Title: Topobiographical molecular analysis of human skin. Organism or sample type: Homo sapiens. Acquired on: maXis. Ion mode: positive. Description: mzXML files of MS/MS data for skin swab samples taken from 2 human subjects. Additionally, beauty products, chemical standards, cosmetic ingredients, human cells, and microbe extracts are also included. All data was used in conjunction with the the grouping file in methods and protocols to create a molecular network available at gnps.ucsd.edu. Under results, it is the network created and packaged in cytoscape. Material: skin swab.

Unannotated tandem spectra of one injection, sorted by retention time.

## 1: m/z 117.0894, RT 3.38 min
mz_array: [117.0895, 89.0599, 91.0559, 115.0699, 99.0772]
intensity_array: [100, 21, 4, 3, 2]

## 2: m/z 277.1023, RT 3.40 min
mz_array: [277.1024, 262.1402, 214.0753, 141.0682, 149.0250, 152.1421, 163.1084, 149.1383, 220.1067, 170.0983, 191.1035, 200.0475, 212.0786, 213.0351, 150.0453, 183.0762, 224.1454, 253.0647, 111.0786, 132.0868, 135.0809, 160.9925, 176.0723, 189.1079, 215.1092, 173.0881, 180.1985, 205.0756, 241.0685, 251.0981, 259.0872, 261.1394, 119.0709, 123.0786, 162.0968, 188.0622]
intensity_array: [100, 15, 9, 8, 8, 6, 6, 6, 6, 5, 5, 5, 5, 5, 5, 5, 5, 5, 4, 4, 4, 4, 4, 4, 4, 4, 4, 4, 4, 4, 4, 4, 4, 4, 4, 4]

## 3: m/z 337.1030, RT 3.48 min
mz_array: [337.1037, 335.1794, 151.0374, 121.1102, 194.0390, 125.0583, 255.1374, 286.1983, 309.2224, 300.1993, 105.0708, 163.1134, 251.0748, 262.1170, 308.1047, 317.1352, 131.0902, 135.0878, 230.1169, 239.9677, 97.0262, 162.0917, 298.0983, 311.1202, 181.1150, 221.1491, 303.2037, 107.0466, 115.0507, 197.0806, 299.1633, 317.1671, 115.0038, 123.0521, 213.0757, 261.3161]
intensity_array: [100, 28, 6, 5, 4, 4, 4, 4, 4, 4, 4, 4, 4, 4, 4, 4, 4, 4, 4, 4, 3, 3, 3, 3, 3, 3, 3, 3, 3, 3, 3, 3, 3, 3, 3, 3]

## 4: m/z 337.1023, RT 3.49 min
mz_array: [337.1045, 335.1793, 302.1904, 293.0840, 299.1682, 197.0473, 229.1289, 201.0499, 205.1185, 212.1077, 257.0580, 156.0912, 212.0758, 258.0867, 265.0933, 128.0622, 139.1081, 233.1216, 241.0902, 142.0737, 224.0681, 238.8512, 292.1963, 107.0466, 157.0863, 163.8049, 205.9821, 233.1494, 144.0415, 159.0310, 163.1541, 165.0822, 177.0631, 185.0859, 225.0811, 244.0970]
intensity_array: [100, 38, 4, 4, 3, 3, 3, 3, 3, 3, 3, 3, 3, 3, 3, 3, 3, 3, 3, 2, 2, 2, 2, 2, 2, 2, 2, 2, 2, 2, 2, 2, 2, 2, 2, 2]

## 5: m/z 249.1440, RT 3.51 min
mz_array: [249.1447, 247.0828, 142.0653, 247.1271, 167.0656, 131.0925, 189.0862, 217.0880, 200.1067, 141.0825, 165.1289, 196.1023, 207.0950, 212.1262, 121.0666, 121.0972, 146.0564, 229.0657, 229.0932, 240.1127, 115.9696, 133.0575, 155.1438, 208.1106, 104.9995, 123.0765, 175.1082, 211.0579, 205.0543]
intensity_array: [100, 8, 7, 6, 6, 5, 5, 5, 5, 5, 5, 5, 5, 5, 4, 4, 4, 4, 4, 4, 4, 4, 4, 4, 4, 4, 4, 4, 3]

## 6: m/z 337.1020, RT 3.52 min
mz_array: [337.1036, 335.1810, 223.0960, 293.0807, 207.0679, 265.1040, 135.0794, 204.1032, 334.6961, 149.1068, 234.1214, 335.2187, 128.0622, 197.0828, 219.0845, 277.1760, 110.0376, 125.0962, 175.1371, 105.0708, 112.0488, 155.1141, 165.1220, 181.1179, 193.0490, 207.0965, 137.0918, 166.1210, 293.1738, 294.1333, 335.2674, 113.0232, 119.0840, 167.1681, 179.0970, 201.0951]
intensity_array: [100, 18, 4, 4, 4, 4, 3, 3, 3, 3, 3, 3, 3, 3, 3, 3, 3, 3, 3, 3, 3, 3, 3, 3, 3, 3, 3, 3, 3, 3, 3, 3, 3, 3, 3, 3]

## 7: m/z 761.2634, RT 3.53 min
mz_array: [181.0484, 343.1006, 283.1662, 401.1568, 330.1100, 189.1226, 107.0479, 177.1053, 614.2400, 117.0712, 105.0667, 125.0561, 127.0696, 614.7650, 161.0948, 339.1200, 123.0527, 284.1669, 418.7419, 372.2410, 426.2530, 459.2951, 133.0603, 743.2347, 541.2325, 656.7145, 249.1126, 463.2683, 515.8752, 173.0907, 201.0526, 264.2005, 291.0819, 335.2008, 364.2178, 439.5310]
intensity_array: [100, 61, 39, 30, 23, 23, 20, 20, 20, 19, 15, 15, 15, 15, 14, 14, 13, 13, 13, 13, 13, 13, 12, 12, 12, 12, 11, 11, 11, 11, 11, 11, 11, 11, 11, 11]

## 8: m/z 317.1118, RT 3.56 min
mz_array: [149.0577, 317.1133, 105.0322, 150.0620, 315.1724, 107.0481, 177.0885, 178.0927, 246.1481, 251.0872, 286.1141, 282.0828, 220.0771, 279.1287, 306.1604, 107.0959, 155.0322, 275.1866, 98.9746, 124.9894, 151.0661, 185.0317, 205.1866, 177.0006, 201.0054, 281.1754, 306.1082, 104.1090, 125.0961, 140.9879, 178.1174, 187.0247, 229.0655, 241.0283, 242.0356, 260.0979]
intensity_array: [100, 42, 29, 13, 11, 9, 8, 7, 7, 6, 6, 6, 6, 6, 6, 6, 6, 6, 5, 5, 5, 5, 5, 5, 5, 5, 5, 5, 5, 5, 5, 5, 5, 5, 5, 5]

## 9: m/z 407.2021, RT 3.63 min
mz_array: [407.2023, 365.1382, 405.1848, 251.1316, 105.0646, 265.1384, 362.1187, 193.1427, 127.0785, 300.1132, 332.0857, 198.1566, 217.1183, 403.1250, 107.0877, 129.0720, 179.0633, 207.1106, 145.0967, 149.0571, 158.1045, 265.1031, 209.1499, 226.1141, 313.0871, 355.1721, 373.2278, 118.0729, 151.1065, 172.1347, 211.0721, 249.1098, 381.1195, 142.0783, 163.0829, 245.1387]
intensity_array: [100, 16, 15, 14, 12, 12, 12, 11, 10, 10, 10, 9, 9, 9, 9, 9, 9, 9, 9, 9, 9, 9, 8, 8, 8, 8, 8, 8, 8, 8, 8, 8, 8, 7, 7, 7]

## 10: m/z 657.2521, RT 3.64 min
mz_array: [181.0481, 343.1010, 182.0506, 133.0650, 344.1065, 321.1469, 199.0584, 140.0450, 339.1604, 131.0498, 153.0523, 201.0893, 283.0756, 363.1594, 119.0861, 301.0922, 137.0573, 243.1722, 235.0947, 315.1559, 123.0792, 149.0586, 303.1276, 183.0500, 313.1505, 219.1391, 125.0183, 173.0555, 347.1776, 337.0981, 388.2438, 487.3006, 325.0905, 128.0629, 369.1977, 454.8002]
intensity_array: [100, 44, 15, 12, 11, 11, 10, 10, 10, 6, 6, 6, 6, 6, 5, 5, 5, 5, 5, 5, 4, 4, 4, 4, 4, 4, 4, 4, 4, 4, 4, 4, 4, 4, 4, 4]

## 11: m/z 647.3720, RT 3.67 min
mz_array: [337.1032, 647.3774, 233.1646, 571.3724, 211.1395, 175.1133, 335.1812, 285.1656, 314.1357, 358.2050, 201.1203, 261.1617, 315.1284, 337.2014, 123.0808, 460.2990, 349.2005, 365.1408, 183.1473, 203.1017, 241.1611, 279.1554, 185.0912, 460.2307, 486.3018, 488.1085, 125.0628, 335.1417, 369.2206, 408.9220, 425.4529, 574.2751, 645.3210, 453.3004, 525.2987, 575.9057]
intensity_array: [100, 61, 36, 25, 23, 21, 20, 18, 17, 17, 16, 15, 15, 15, 14, 14, 13, 13, 12, 12, 12, 12, 12, 12, 12, 12, 11, 11, 11, 11, 11, 11, 11, 11, 11, 11]

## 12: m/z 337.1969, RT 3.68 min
mz_array: [337.1975, 335.1801, 183.1004, 193.1179, 179.1059, 275.1949, 169.1170, 195.0984, 260.0578, 151.1114, 301.1370, 236.1059, 221.1044, 230.1078, 173.1183, 232.0996, 121.0971, 199.0420, 276.0548, 109.0657, 180.0891, 210.1575, 270.1115, 319.1956, 145.0871, 163.0728, 216.1426, 231.1283, 258.1568, 261.1040, 135.0855, 135.9789, 148.0864, 160.1007, 177.0100, 133.0895]
intensity_array: [100, 36, 18, 18, 16, 16, 14, 14, 14, 13, 13, 12, 11, 11, 10, 10, 10, 10, 10, 10, 10, 10, 10, 10, 9, 9, 9, 9, 9, 9, 9, 9, 9, 9, 9, 8]

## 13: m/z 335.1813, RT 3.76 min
mz_array: [335.1817, 333.1937, 150.0615, 280.1454, 333.1700, 195.0651, 196.0966, 103.0548, 288.1423, 151.1083, 205.0899, 254.1158, 325.1264, 333.1071, 93.0692, 163.1033, 181.0428, 191.0925, 120.0797, 123.1161, 137.0498, 187.1581, 260.9402, 299.1805, 96.0884, 121.0468, 198.0839, 326.1059, 106.0328, 199.1346, 223.1285, 253.1849, 256.0941, 289.0948, 320.1910, 129.0698]
intensity_array: [100, 9, 7, 7, 7, 6, 6, 5, 5, 5, 5, 5, 5, 5, 5, 5, 5, 5, 5, 5, 5, 5, 5, 5, 4, 4, 4, 4, 4, 4, 4, 4, 4, 4, 4, 4]

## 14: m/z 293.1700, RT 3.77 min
mz_array: [293.1714, 191.1005, 209.1143, 155.1011, 105.0707, 129.0545, 123.0795, 193.1609, 291.1554, 211.1655, 193.1178, 201.1108, 257.1899, 181.1284, 157.0987, 98.9707, 107.0462, 133.0643, 180.0730, 149.1261, 207.1001, 202.1124, 152.0612, 107.0832, 125.0650, 143.0658, 155.0644, 183.1219, 189.0641, 197.1169, 226.0693, 165.0923, 169.0885, 209.1557, 275.1372, 101.0584]
intensity_array: [100, 18, 16, 15, 14, 13, 13, 12, 12, 11, 11, 10, 10, 9, 9, 9, 9, 9, 9, 8, 8, 8, 8, 8, 8, 8, 8, 8, 8, 8, 8, 7, 7, 7, 7, 7]

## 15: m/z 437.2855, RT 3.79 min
mz_array: [437.2871, 435.2319, 435.2727, 135.0785, 403.2246, 417.3350, 423.3268, 235.1404, 141.0917, 189.1733, 93.0702, 387.1082, 417.2396, 249.1893, 383.2453, 230.1378, 275.1338, 290.0859, 429.0731, 129.0177, 167.0111, 348.1255, 139.0048, 160.0730, 179.0313, 243.1657, 293.2130, 296.0865, 381.2420, 121.0992, 156.0736, 178.9993, 251.1641, 265.1027, 295.1548, 323.1039]
intensity_array: [100, 56, 33, 15, 14, 12, 12, 11, 11, 11, 11, 10, 10, 10, 10, 9, 9, 9, 9, 9, 9, 9, 8, 8, 8, 8, 8, 8, 8, 8, 8, 8, 8, 8, 8, 8]

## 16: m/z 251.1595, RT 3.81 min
mz_array: [251.1612, 121.1002, 233.1522, 190.1317, 143.0611, 167.1153, 249.1438, 135.0838, 173.0422, 215.0187, 202.0320, 109.1016, 111.0785, 206.1275, 235.1372, 249.1065, 169.0937, 105.0695, 197.0168, 205.0300, 190.0796, 195.0983, 249.0544, 153.0581, 195.1511, 207.1429, 215.1003, 164.0771, 217.0584, 236.1822, 243.8856, 249.1768, 123.0410, 127.0718, 131.0833, 233.0850]
intensity_array: [100, 9, 9, 9, 8, 7, 7, 7, 7, 7, 7, 6, 6, 6, 6, 6, 6, 6, 6, 6, 5, 5, 5, 5, 5, 5, 5, 5, 5, 5, 5, 5, 5, 5, 5, 5]

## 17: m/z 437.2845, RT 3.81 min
mz_array: [437.2848, 435.2301, 435.2661, 419.2788, 417.2661, 147.0768, 141.0186, 263.1199, 274.0631, 261.1489, 265.1352, 303.1898, 133.0861, 233.0789, 351.2170, 419.2259, 91.0521, 125.0939, 195.0941, 210.1027, 211.1299, 225.0839, 251.1541, 283.1322, 299.1598, 318.0882, 375.2311, 185.0236, 194.7902, 209.1557, 260.1924, 272.1673, 318.1769, 96.9948, 144.0807, 165.9773]
intensity_array: [100, 40, 16, 9, 7, 6, 6, 6, 6, 6, 6, 6, 6, 6, 6, 6, 6, 6, 6, 6, 6, 6, 6, 6, 6, 6, 6, 5, 5, 5, 5, 5, 5, 5, 5, 5]

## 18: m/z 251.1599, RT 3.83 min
mz_array: [251.1599, 233.1490, 249.1437, 249.1053, 145.1057, 137.1010, 95.0495, 217.1552, 231.1072, 105.0585, 218.0937, 219.0990, 179.0500, 165.0923, 227.1108, 119.0774, 132.0985, 135.1132, 139.1151, 153.1246, 91.0521, 122.0485, 123.1116, 180.9706, 206.9819, 211.0953, 105.0280, 179.0007, 217.1200, 222.1080, 238.9893, 234.1517, 249.0620]
intensity_array: [100, 13, 9, 5, 3, 3, 3, 3, 3, 3, 3, 3, 3, 3, 2, 2, 2, 2, 2, 2, 2, 2, 2, 2, 2, 2, 2, 2, 2, 2, 2, 2, 2]

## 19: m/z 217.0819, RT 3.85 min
mz_array: [217.0825, 105.0312, 135.1168, 201.1087, 215.0872, 184.0728, 133.1055, 155.9743, 209.0952, 174.1385, 170.0853, 105.0666, 117.0661, 132.0319, 165.0437, 199.1278, 215.1499, 139.9510, 155.1089, 177.0867, 178.0908, 164.9594, 201.0300, 109.0999, 139.0751, 143.0896, 151.0356, 158.0120, 165.0641, 180.0916, 141.0823, 161.0928, 163.0245, 181.1252, 215.0206, 183.0956]
intensity_array: [100, 22, 15, 12, 12, 10, 9, 9, 9, 9, 8, 8, 8, 8, 8, 8, 8, 8, 8, 8, 8, 7, 7, 7, 7, 7, 7, 7, 7, 7, 6, 6, 6, 6, 6, 6]

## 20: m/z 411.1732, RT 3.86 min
mz_array: [217.0819, 375.2517, 218.0829, 351.1401, 374.2284, 185.1128, 131.0816, 143.1038, 177.0830, 409.2439, 291.1162, 377.2574, 235.0956, 163.0727, 391.2331, 137.0940, 311.1176, 251.1263, 147.0502, 232.0818, 149.0945, 373.2205, 165.0948, 169.1257, 252.0773, 267.1673, 293.1653, 393.2535, 105.0312, 155.0643, 181.1149, 203.0825, 273.0371, 273.1595, 178.0961, 207.1420]
intensity_array: [100, 20, 19, 18, 13, 13, 11, 11, 10, 10, 9, 9, 9, 9, 9, 8, 8, 8, 8, 8, 8, 8, 7, 7, 7, 7, 7, 7, 7, 7, 7, 7, 7, 7, 6, 6]

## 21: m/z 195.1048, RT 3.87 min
mz_array: [105.0317, 123.0425, 106.0357, 135.1143, 175.1482, 137.0917, 161.0564, 119.0839, 176.0775, 123.0851, 132.0456, 133.1013, 136.1180, 167.1499, 175.0788, 178.9994, 142.0427, 184.0944, 195.1056, 91.0548, 122.1077, 176.1049, 177.0901, 109.1051, 177.9980, 109.0594, 147.0430, 186.0635, 187.9803]
intensity_array: [100, 19, 15, 9, 8, 7, 4, 4, 4, 4, 4, 4, 4, 4, 4, 4, 3, 3, 3, 3, 3, 3, 3, 3, 3, 3, 3, 3, 3]

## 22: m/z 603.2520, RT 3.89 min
mz_array: [365.1337, 366.1375, 261.1089, 367.1422, 123.0816, 262.1146, 367.2443, 119.0818]
intensity_array: [100, 19, 10, 8, 4, 4, 4, 3]

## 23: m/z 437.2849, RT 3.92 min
mz_array: [437.2854, 435.2676, 435.2351, 125.0951, 319.0890, 435.1608, 267.1565, 110.1042, 201.0526, 383.1794, 107.0839, 181.1222, 207.0620, 261.1393, 265.1449, 340.0859, 127.0404, 218.0761, 383.2240, 209.1528, 241.1351, 275.1952, 365.2163, 199.0621, 255.1564, 261.0879, 276.1971, 303.0964, 337.1773, 353.0956, 386.1273, 403.2887, 133.0253, 137.0910, 139.0025, 151.0699]
intensity_array: [100, 18, 17, 4, 4, 4, 3, 3, 3, 3, 3, 3, 3, 3, 3, 3, 3, 3, 3, 2, 2, 2, 2, 2, 2, 2, 2, 2, 2, 2, 2, 2, 2, 2, 2, 2]

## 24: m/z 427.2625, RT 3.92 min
mz_array: [427.2662, 425.2956, 425.2615, 185.1155, 368.2432, 407.2069, 425.2097, 276.1227, 205.1242, 215.1733, 367.2100, 128.0765, 291.1892, 318.0847, 351.2122, 99.0399, 109.0595, 222.1584, 233.0628, 246.1396, 265.0996, 91.0464, 107.0836, 152.1519, 159.1136, 145.0599, 153.1467, 211.1287, 261.1522, 275.1141, 375.2565, 400.2123, 415.1611, 183.0600, 194.1304, 229.1377]
intensity_array: [100, 19, 18, 15, 15, 15, 14, 12, 11, 11, 11, 11, 11, 11, 11, 10, 10, 10, 10, 10, 10, 10, 10, 10, 10, 9, 9, 9, 9, 9, 9, 9, 9, 9, 9, 9]

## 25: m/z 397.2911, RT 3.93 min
mz_array: [105.0356, 177.0884, 237.1466, 361.2665, 377.2596, 107.0844, 185.1145, 155.1033, 175.1396, 197.1308, 359.2342, 205.0841, 325.2519, 363.2525, 99.0425, 249.1957, 143.1038, 147.0700, 360.2429, 378.2279, 156.1109, 225.1107, 310.1111, 341.2345, 105.0687, 109.0636, 147.1154, 171.1345, 201.1118, 203.1384, 207.1326, 281.1753, 345.2437, 121.0979, 173.1325, 178.9994]
intensity_array: [100, 81, 64, 62, 62, 61, 60, 54, 51, 51, 51, 46, 46, 46, 44, 44, 42, 40, 40, 39, 37, 33, 33, 33, 32, 32, 32, 32, 32, 32, 32, 32, 32, 31, 31, 31]

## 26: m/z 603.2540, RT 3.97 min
mz_array: [365.1340, 261.1065, 366.1384, 367.1421, 483.1522, 363.1749, 215.0187, 601.3355, 363.1422, 223.0898, 346.1660, 454.2488, 294.8221, 485.6690, 153.0890, 252.0535, 454.7914, 587.3325, 131.0905, 143.1076, 232.0874, 258.1058, 347.1766, 189.1351, 263.0918, 367.2152, 600.5637]
intensity_array: [100, 29, 26, 5, 5, 5, 4, 4, 4, 4, 4, 4, 3, 3, 3, 3, 3, 3, 3, 3, 3, 3, 3, 3, 3, 3, 3]

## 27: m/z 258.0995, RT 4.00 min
mz_array: [163.0739, 105.0320, 239.1270, 258.0995, 240.1299, 164.0775, 106.0336, 165.0774, 197.0124]
intensity_array: [100, 45, 37, 23, 16, 15, 5, 4, 4]

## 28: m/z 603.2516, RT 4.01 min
mz_array: [365.1328, 261.1074, 366.1349, 105.0687, 367.2250, 367.1404, 262.1128, 191.0731, 364.1927, 349.1167, 367.1999, 301.6718, 387.2413, 283.1623, 425.9161, 520.5002, 151.1089, 221.1578, 303.1897, 109.1009, 174.0545, 249.0512, 254.0840, 266.0877, 300.0958, 305.1766, 325.1406, 347.2359, 471.2831, 543.3433, 179.1004, 198.7867, 321.6867, 356.2068, 451.2851, 121.0642]
intensity_array: [100, 24, 21, 10, 8, 7, 7, 5, 4, 4, 4, 4, 4, 4, 4, 4, 3, 3, 3, 3, 3, 3, 3, 3, 3, 3, 3, 3, 3, 3, 3, 3, 3, 3, 3, 3]

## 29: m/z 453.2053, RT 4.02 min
mz_array: [451.2601, 433.2063, 261.1089, 453.2053, 393.2298, 335.1795, 435.2163, 259.0902, 434.2088, 420.2440, 227.0777, 334.1211, 144.9937, 431.2131, 173.1377, 281.1151, 334.0930, 345.0941, 117.0725, 195.1066, 139.0704, 222.1523, 251.1168, 378.2718, 138.0570, 209.1153, 262.1158, 271.1677, 296.2130, 105.0663, 122.0747, 162.0967, 197.0954, 201.0327, 231.0254, 256.1480]
intensity_array: [100, 49, 35, 35, 30, 26, 26, 22, 21, 17, 16, 16, 16, 15, 14, 14, 14, 14, 14, 14, 13, 13, 13, 13, 12, 12, 12, 12, 12, 12, 12, 12, 12, 12, 12, 12]

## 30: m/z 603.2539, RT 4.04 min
mz_array: [365.1350, 261.1074, 366.1364, 262.1080, 367.1363, 365.1926, 193.0764, 365.2305, 364.2253, 365.6647, 584.3381, 199.1101, 367.2137]
intensity_array: [100, 36, 22, 11, 6, 5, 4, 4, 4, 4, 3, 3, 3]

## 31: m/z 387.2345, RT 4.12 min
mz_array: [387.2361, 171.0993, 369.2208, 125.0952, 189.1106, 199.1367, 245.1354, 235.0638, 211.1323, 293.2096, 349.2024, 151.9925, 105.0708, 147.0479, 385.2596, 143.1013, 153.0932, 167.0729, 222.0968, 236.0814, 127.1099, 181.1195, 193.1211, 385.2110, 123.0462, 227.1291, 277.2145, 348.2334, 101.0944, 137.0941, 183.0977, 189.0641, 190.1160, 269.1255, 270.1703, 319.1033]
intensity_array: [100, 21, 20, 13, 12, 12, 12, 8, 7, 7, 7, 6, 6, 6, 6, 5, 5, 5, 5, 5, 5, 5, 5, 5, 5, 5, 5, 5, 5, 5, 5, 5, 5, 5, 5, 5]

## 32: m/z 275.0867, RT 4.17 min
mz_array: [275.0880, 213.1279, 145.1025, 217.0815, 257.2567, 154.0732, 197.0666, 199.0027, 256.1450, 101.0943, 165.0463, 124.1218, 91.0502, 111.0785, 127.1122, 166.0619, 173.0959, 177.1690, 237.1181, 181.0936, 207.1364, 266.1332, 183.0977, 201.1307, 221.1964, 183.1407, 192.0969, 213.1802, 147.0744, 152.0562, 169.0911, 175.0922, 231.1736, 233.1639, 254.0714, 259.1384]
intensity_array: [100, 15, 12, 12, 11, 11, 9, 9, 8, 8, 7, 7, 7, 7, 7, 7, 7, 7, 7, 6, 6, 6, 6, 6, 6, 6, 6, 6, 5, 5, 5, 5, 5, 5, 5, 5]

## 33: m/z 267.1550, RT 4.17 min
mz_array: [267.1552, 209.1138, 265.1743, 149.0579, 207.1020, 249.1454, 265.1371, 247.2098, 163.0753, 214.1450, 128.0666, 151.0747, 106.0615, 167.1438, 206.0682, 175.1501, 205.1154, 237.0691, 129.0246, 161.0130, 251.2083, 105.0678, 109.1010, 118.0686, 119.0861, 170.0594, 197.0052, 227.1228, 233.1536, 247.1317, 265.1045, 93.0665, 94.0761, 123.0807, 207.1278, 95.0835]
intensity_array: [100, 10, 9, 9, 8, 8, 7, 7, 7, 7, 6, 6, 6, 6, 6, 5, 5, 5, 5, 5, 5, 5, 5, 5, 5, 5, 5, 5, 5, 5, 5, 5, 5, 5, 5, 5]

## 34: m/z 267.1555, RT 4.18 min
mz_array: [267.1554, 163.1074, 233.1155, 265.1387, 109.1011, 227.1169, 209.1141, 175.1502, 193.1167, 248.1737, 133.0506, 231.1366, 183.0736, 113.0887, 207.1794, 211.1358, 227.1738, 165.1282, 238.0958, 250.1351, 107.0507, 111.0807, 131.0834, 149.0916, 169.1248, 194.0917, 221.1846, 222.1111, 247.1787, 265.2584, 109.0260, 134.1030, 147.1158, 219.1697, 226.1113, 249.1864]
intensity_array: [100, 11, 10, 8, 7, 7, 6, 6, 6, 6, 5, 5, 5, 5, 5, 5, 5, 4, 4, 4, 4, 4, 4, 4, 4, 4, 4, 4, 4, 4, 4, 4, 4, 4, 4, 4]

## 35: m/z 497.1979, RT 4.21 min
mz_array: [259.0924, 261.1081, 497.1988, 260.0954, 262.1148, 495.2141, 495.2999, 149.0922, 425.3095, 151.1115, 380.7006, 443.3103, 461.2577]
intensity_array: [100, 92, 30, 21, 6, 5, 4, 4, 3, 3, 3, 3, 3]

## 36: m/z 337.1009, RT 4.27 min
mz_array: [337.1021, 335.2166, 335.1791, 93.0722, 161.0632, 166.1311, 221.1046, 313.1646, 107.9081, 219.0578, 242.2058, 255.1120, 137.0591, 142.0736, 163.1083, 163.1464, 252.1578, 123.0521, 169.0808, 199.1009, 205.1553, 217.1142, 251.1611, 251.8485, 305.0517, 139.0002, 165.0898, 171.1397, 189.1297, 204.0832, 223.1445, 281.1853, 335.1487, 183.0359, 239.1153, 251.1328]
intensity_array: [100, 52, 13, 6, 6, 5, 5, 5, 5, 5, 5, 5, 5, 5, 5, 5, 5, 4, 4, 4, 4, 4, 4, 4, 4, 4, 4, 4, 4, 4, 4, 4, 4, 4, 4, 4]

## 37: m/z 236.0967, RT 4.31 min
mz_array: [163.0735, 105.0326, 236.0978, 234.0832, 117.0896, 189.0804, 177.0852, 229.0684, 123.0454, 105.0666, 194.1496, 234.1416, 189.0421, 119.0882, 147.9170, 157.0986, 169.0005, 137.0195, 211.0605, 217.0876, 232.0843, 137.9963, 198.1565, 218.0818, 115.0697, 227.0610]
intensity_array: [100, 65, 44, 27, 12, 9, 9, 9, 8, 7, 7, 7, 7, 6, 6, 6, 6, 6, 6, 6, 6, 6, 6, 6, 5, 5]

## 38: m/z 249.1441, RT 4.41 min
mz_array: [249.1455, 247.1279, 119.0853, 135.0786, 163.1134, 219.0868, 204.1740, 120.0905, 205.1154, 187.1444, 101.0584, 227.0988, 231.1978, 150.0988, 183.1353, 187.1063, 210.1517, 214.1072, 120.9964, 191.1419, 213.0379, 218.1259, 238.1233, 105.0748, 113.0950, 209.1097, 216.0637, 117.0618, 152.0562, 175.1422, 202.0517, 205.1553, 217.1170, 207.0477, 211.1328, 230.1168]
intensity_array: [100, 42, 8, 8, 8, 6, 6, 5, 5, 5, 5, 5, 5, 4, 4, 4, 4, 4, 4, 4, 4, 4, 4, 4, 4, 4, 4, 4, 4, 4, 4, 4, 4, 4, 4, 4]

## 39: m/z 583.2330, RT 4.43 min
mz_array: [583.2350, 581.3645, 581.2852, 580.3433, 523.2037, 175.1080, 201.1287, 464.2646, 525.2115, 267.1613, 524.2037, 549.2559, 263.1479, 385.1589, 143.0826, 229.0564, 528.3558, 555.6845, 198.1482, 581.2359, 209.0752, 301.1542, 569.3003, 227.1260, 145.0943, 183.1121, 230.1530, 468.2324, 117.0683, 141.0705, 165.1281, 223.0898, 267.1237, 273.1752, 338.1138, 101.0604]
intensity_array: [100, 29, 15, 13, 11, 9, 8, 8, 8, 8, 8, 8, 7, 7, 7, 7, 7, 7, 6, 6, 6, 6, 6, 6, 6, 6, 6, 6, 6, 6, 6, 6, 6, 6, 6, 5]

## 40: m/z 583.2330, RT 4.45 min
mz_array: [583.2357, 581.3605, 168.0998, 523.2203, 131.0820, 143.0871, 580.3522, 144.0568, 148.0825, 250.0878, 535.2268, 115.0539, 406.6975, 529.3417, 159.1136, 393.2426, 119.0896, 105.0679, 125.0966, 132.9725, 177.0470, 280.1594, 327.0830, 193.1371, 265.0186, 337.0986, 349.1961, 365.2353, 410.0886, 91.0559, 117.0661, 129.0675, 149.0872, 209.1160, 281.1700, 402.1675]
intensity_array: [100, 27, 12, 11, 10, 10, 9, 8, 8, 8, 7, 7, 7, 7, 7, 7, 7, 6, 6, 6, 6, 6, 6, 6, 6, 6, 6, 6, 6, 6, 6, 6, 6, 6, 6, 6]
